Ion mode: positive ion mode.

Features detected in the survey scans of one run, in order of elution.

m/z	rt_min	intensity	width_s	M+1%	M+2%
239.149	2.30	1.3e4	2	-	-
262.136	2.30	8.9e3	3	-	-
230.141	2.30	5.2e3	3	-	-
201.110	2.30	4.2e3	2	-	-
277.103	2.30	3.9e3	2	-	-
340.684	2.30	3.3e3	3	41	-
136.062	2.30	1.6e4	4	-	-
169.045	2.30	6.6e3	38	-	-
360.018	2.30	3.6e3	5	-	-
571.059	2.31	1.2e4	2	-	-
570.807	2.31	9.3e3	2	93	-
320.080	2.31	6.5e3	4	14	-
544.057	2.31	6.0e3	2	-	-
760.740	2.31	5.2e3	2	128	-
543.809	2.31	5.1e3	2	70	-
580.546	2.31	3.8e3	2	-	-
395.810	2.31	3.8e3	2	-	-
477.255	2.31	3.7e3	4	67	-
588.818	2.31	3.4e3	2	-	-
724.734	2.31	2.9e3	1	126	-
580.294	2.31	2.9e3	3	88	-
494.258	2.31	1.5e4	2	7	-
494.008	2.31	1.4e4	2	58	-
375.188	2.31	1.1e4	3	20	-
395.609	2.31	7.6e3	2	-	-
395.410	2.31	6.7e3	2	-	-
658.342	2.31	5.0e3	2	101	-
571.560	2.31	3.8e3	2	-	-
494.761	2.31	3.8e3	2	-	-
353.219	2.31	3.7e3	4	-	-
503.743	2.31	3.2e3	3	-	-
503.496	2.31	3.0e3	2	60	-
551.560	2.32	7.4e3	2	-	-
551.308	2.32	6.0e3	2	58	-
551.809	2.32	4.2e3	2	-	-
734.742	2.32	3.7e3	2	114	-
524.960	2.32	3.3e3	2	73	-
393.970	2.32	3.0e3	2	-	-
218.974	2.32	2.9e3	8	-	-
229.152	2.33	5.5e3	4	-	-
334.138	2.33	3.3e3	2	-	-
589.298	2.33	3.1e3	3	-	-
346.223	2.33	1.0e4	2	-	-
348.176	2.33	1.0e4	3	-	-
276.181	2.33	5.6e3	2	-	-
243.184	2.34	2.1e4	3	28	-
586.299	2.34	2.8e3	2	-	-
159.091	2.34	1.9e4	2	-	-
117.057	2.34	1.6e4	2	-	-
132.080	2.34	1.5e4	2	-	-
188.318	2.34	1.5e4	1	-	-
115.054	2.34	1.4e4	2	15	-
227.078	2.34	1.3e4	2	13	-
130.064	2.34	1.1e4	2	15	-
622.326	2.34	9.8e3	2	41	-
142.065	2.34	9.2e3	2	-	-
243.044	2.34	8.8e3	2	-	-
373.001	2.34	8.7e3	2	14	-
622.076	2.34	8.4e3	2	82	-
306.038	2.34	7.9e3	2	14	-
302.082	2.34	6.1e3	3	-	-
145.084	2.34	5.5e3	1	-	-
447.133	2.34	5.3e3	2	-	-
498.064	2.34	5.2e3	2	-	-
443.244	2.34	4.6e3	2	27	-
273.075	2.34	3.9e3	2	-	-
548.938	2.34	3.9e3	2	25	-
498.265	2.34	3.6e3	3	-	-
311.030	2.34	3.2e3	2	-	-
341.012	2.34	3.2e3	2	-	-
284.071	2.35	6.2e3	2	-	-
442.991	2.35	4.8e3	2	52	-
389.202	2.35	4.4e3	2	-	-
497.863	2.35	3.9e3	3	-	-
796.297	2.35	3.5e3	2	-	-
160.077	2.35	3.5e3	2	-	-
261.143	2.35	3.3e3	2	-	-
193.520	2.35	3.3e3	2	-	-
391.010	2.35	2.8e3	3	-	-
639.330	2.35	2.8e3	5	100	-
426.737	2.35	7.6e3	2	45	-
378.833	2.35	7.4e3	2	58	-
590.316	2.35	6.9e3	3	100	-
567.746	2.35	5.1e3	2	56	-
376.172	2.36	3.5e3	3	-	-
490.010	2.36	3.5e3	2	46	-
559.761	2.36	2.8e3	2	-	-
500.921	2.37	3.5e3	2	71	-
145.002	2.37	3.0e3	2	-	-
386.630	2.37	1.4e4	2	33	-
531.217	2.37	4.0e3	2	-	-
401.246	2.37	2.9e3	2	-	-
734.302	2.38	1.5e4	2	34	-
360.854	2.38	1.0e4	2	50	-
718.042	2.38	8.8e3	2	120	-
441.331	2.38	8.1e3	2	28	-
540.776	2.38	6.0e3	2	54	-
221.169	2.38	4.9e3	2	-	-
484.990	2.38	4.8e3	2	-	-
433.963	2.38	3.0e3	2	-	-
475.253	2.39	1.6e4	2	51	-
475.504	2.39	1.5e4	2	-	-
633.335	2.39	1.3e4	3	112	-
658.838	2.39	6.0e3	3	59	-
484.741	2.39	5.2e3	2	61	-
433.714	2.39	4.0e3	2	45	-
645.981	2.39	3.6e3	3	90	-
476.006	2.39	3.6e3	3	-	-
490.272	2.39	3.1e3	2	78	-
400.970	2.39	1.5e4	2	41	-
401.222	2.39	1.3e4	2	-	-
682.041	2.39	1.1e4	2	117	-
532.779	2.39	5.9e3	3	33	-
546.940	2.39	4.7e3	2	95	-
800.935	2.39	3.5e3	2	98	-
709.700	2.39	2.8e3	2	113	-
139.018	2.40	1.4e4	127	-	-
532.529	2.40	5.3e3	2	74	-
509.606	2.40	4.3e3	3	81	-
630.891	2.40	2.8e3	2	91	-
332.180	2.40	2.8e3	3	-	-
692.046	2.40	1.2e4	2	111	-
437.261	2.40	5.0e3	2	43	-
529.023	2.40	2.8e3	2	-	-
528.771	2.40	2.8e3	2	79	-
565.042	2.41	3.0e3	2	54	-
289.056	2.41	2.8e3	3	-	-
590.304	2.41	6.2e3	2	38	-
590.052	2.41	4.7e3	2	-	-
276.181	2.41	4.1e3	2	-	-
482.509	2.42	6.5e3	2	29	-
482.258	2.42	6.5e3	3	57	-
386.009	2.42	3.6e3	2	-	-
488.728	2.42	3.2e3	2	57	-
386.209	2.42	2.9e3	2	-	-
261.143	2.42	9.5e3	2	-	-
384.770	2.42	3.7e3	2	-	-
547.621	2.43	7.7e3	2	-	-
362.193	2.43	6.7e3	2	-	-
231.907	2.43	4.9e3	7	-	-
390.189	2.43	3.9e3	2	-	-
462.236	2.43	1.3e4	2	-	-
615.643	2.43	6.3e3	2	97	-
718.306	2.43	3.7e3	2	-	-
231.169	2.43	3.6e3	2	-	-
378.630	2.43	3.5e3	2	-	-
471.471	2.43	2.9e3	2	47	-
241.999	2.43	2.8e3	2	-	-
462.737	2.43	2.8e3	2	-	-
429.715	2.43	2.8e3	2	-	-
283.175	2.44	1.6e4	2	13	-
461.986	2.44	1.5e4	2	50	-
272.933	2.44	7.9e3	10	-	-
572.287	2.44	3.5e3	2	120	-
471.721	2.44	3.0e3	2	-	-
300.198	2.44	2.9e3	3	-	-
533.865	2.44	1.2e4	2	-	-
667.077	2.44	1.1e4	2	41	-
666.827	2.44	8.5e3	2	101	-
533.663	2.44	8.5e3	2	-	-
534.065	2.44	8.4e3	2	-	-
441.499	2.44	5.3e3	3	-	-
534.267	2.44	5.2e3	2	-	-
441.750	2.44	4.8e3	2	-	-
420.539	2.44	4.2e3	2	65	-
475.917	2.44	3.6e3	2	87	-
505.275	2.44	3.0e3	3	79	-
257.975	2.45	1.0e4	3	-	-
155.155	2.45	1.6e4	2	10	-
686.320	2.45	3.7e3	3	-	-
316.212	2.46	1.3e4	2	18	-
220.132	2.46	8.7e3	2	-	-
361.675	2.46	3.9e3	2	-	-
421.967	2.46	2.9e3	3	-	-
257.979	2.46	1.0e4	2	-	-
418.196	2.46	2.8e3	2	42	-
449.263	2.47	4.4e3	2	44	-
547.951	2.48	9.3e3	3	91	-
470.722	2.48	7.7e3	2	-	-
218.151	2.48	5.5e3	83	-	-
463.552	2.48	3.2e3	2	79	-
282.907	2.48	3.1e3	3	-	-
415.209	2.48	2.9e3	2	59	-
230.890	2.48	2.9e3	80	-	-
457.986	2.48	4.3e3	2	-	-
458.237	2.48	4.3e3	2	-	-
458.888	2.48	3.4e3	3	-	-
469.774	2.48	3.3e3	2	69	-
492.258	2.48	2.9e3	2	40	-
461.248	2.48	2.9e3	2	80	-
301.118	2.49	9.5e3	4	14	-
506.241	2.49	8.7e3	2	79	-
384.770	2.50	1.1e4	2	40	-
424.895	2.50	6.0e3	2	67	-
505.263	2.50	2.8e3	2	80	-
174.021	2.50	1.0e4	2	-	-
520.241	2.50	7.4e3	3	74	-
760.885	2.50	7.3e3	3	82	-
779.853	2.50	3.9e3	2	76	-
268.656	2.51	5.3e3	2	-	-
